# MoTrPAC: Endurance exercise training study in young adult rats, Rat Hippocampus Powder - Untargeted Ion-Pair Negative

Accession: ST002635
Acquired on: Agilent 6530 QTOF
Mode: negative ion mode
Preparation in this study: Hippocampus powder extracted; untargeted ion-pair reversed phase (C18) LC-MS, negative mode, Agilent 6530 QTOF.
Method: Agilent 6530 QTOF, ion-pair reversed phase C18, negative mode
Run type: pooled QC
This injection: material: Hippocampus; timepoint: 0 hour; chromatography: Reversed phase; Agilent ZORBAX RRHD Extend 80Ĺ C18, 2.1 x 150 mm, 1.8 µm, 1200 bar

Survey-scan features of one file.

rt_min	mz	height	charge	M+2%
1.01	807.024	1.1e4	-	-
1.01	727.015	6.7e3	-	-
1.01	645.012	6.6e3	-	-
1.01	700.965	4.9e3	-	-
1.01	782.971	4.9e3	-	-
1.02	942.977	2.7e4	-	-
1.02	844.995	2.5e4	1	25
1.02	764.988	1.1e4	1	22
1.02	944.975	1.0e4	-	-
1.02	763.993	9.4e3	-	-
1.02	585.002	9.0e3	-	-
1.02	758.967	6.7e3	-	-
1.02	667.009	6.3e3	-	-
1.02	839.977	5.6e3	-	-
1.02	748.019	5.1e3	-	-
1.02	1026.980	4.8e3	-	-
1.02	880.951	4.8e3	-	-
1.02	676.962	4.4e3	-	-
1.02	1025.985	4.4e3	-	-
1.02	928.997	4.4e3	-	-
1.04	680.984	5.9e4	-	-
1.04	698.958	2.4e4	-	-
1.04	780.963	2.1e4	-	-
1.04	1040.957	2.1e4	-	-
1.04	682.983	1.7e4	-	-
1.04	862.970	1.3e4	-	-
1.04	854.949	1.0e4	-	-
1.04	502.996	7.8e3	-	-
1.04	1036.934	5.0e3	-	-
1.04	716.935	4.6e3	-	-
1.09	494.988	8.3e3	-	-
1.09	1132.940	5.1e3	-	-
1.09	1195.944	4.9e3	2	-
1.09	1036.957	4.5e3	-	-
1.09	397.005	4.5e3	-	-
1.11	1025.006	1.3e4	-	-
1.11	201.039	8.0e3	-	-
1.11	944.001	7.3e3	-	-
1.11	1032.929	6.8e3	1	-
1.11	1130.916	6.7e3	-	-
1.11	1113.935	6.0e3	1	70
1.11	1108.881	5.9e3	-	-
1.11	1027.003	5.4e3	-	-
1.11	844.881	5.2e3	-	-
1.11	480.016	4.7e3	-	-
1.12	696.974	1.3e5	1	33
1.12	712.949	1.3e5	-	-
1.12	794.957	1.3e5	1	42
1.12	614.966	1.3e5	-	-
1.12	141.025	1.2e5	1	-
1.12	778.982	9.9e4	-	-
1.12	810.932	9.4e4	1	49
1.12	892.940	8.7e4	-	-
1.12	876.965	8.3e4	1	43
1.12	630.941	7.5e4	1	42
1.12	516.983	7.3e4	1	24
1.12	990.923	6.6e4	1	57
1.12	728.924	5.9e4	1	47
1.12	908.915	5.9e4	1	58
1.12	583.016	5.5e4	-	-
1.12	1072.931	5.5e4	-	-
1.12	958.973	5.4e4	-	-
1.12	860.990	5.2e4	1	35
1.12	714.948	4.7e4	1	19
1.12	1056.956	4.5e4	1	55
1.12	894.939	4.4e4	1	26
1.12	616.965	4.1e4	1	14
1.12	1088.906	4.0e4	1	68
1.12	826.907	3.9e4	-	-
1.12	1154.938	3.8e4	1	65
1.12	780.982	3.8e4	1	14
1.12	403.025	3.7e4	-	-
1.12	1170.914	3.7e4	1	70
1.12	157.000	3.6e4	-	-
1.12	1006.898	3.6e4	1	68
1.12	600.991	3.2e4	1	-
1.12	1074.930	3.0e4	1	28
1.12	1040.980	2.8e4	1	-
1.12	1138.963	2.6e4	1	62
1.12	1186.889	2.4e4	1	72
1.12	305.042	2.4e4	1	-
1.12	682.998	2.3e4	1	-
1.12	960.972	2.3e4	1	19
1.12	828.906	2.3e4	1	27
1.12	975.950	2.2e4	-	-
1.12	485.033	2.1e4	1	10
1.12	924.889	2.1e4	1	-
1.12	646.916	2.0e4	1	43
1.12	1104.880	2.0e4	-	-
1.12	239.008	1.9e4	-	-
1.12	534.957	1.8e4	-	-
1.12	450.950	1.8e4	-	-
1.12	765.007	1.6e4	1	-
1.12	548.933	1.6e4	1	-
1.12	567.041	1.5e4	1	-
1.12	59.018	1.5e4	-	-
1.12	682.002	1.5e4	-	-
1.12	1106.882	1.4e4	-	-
1.12	744.899	1.4e4	-	-
1.12	352.967	1.4e4	-	-
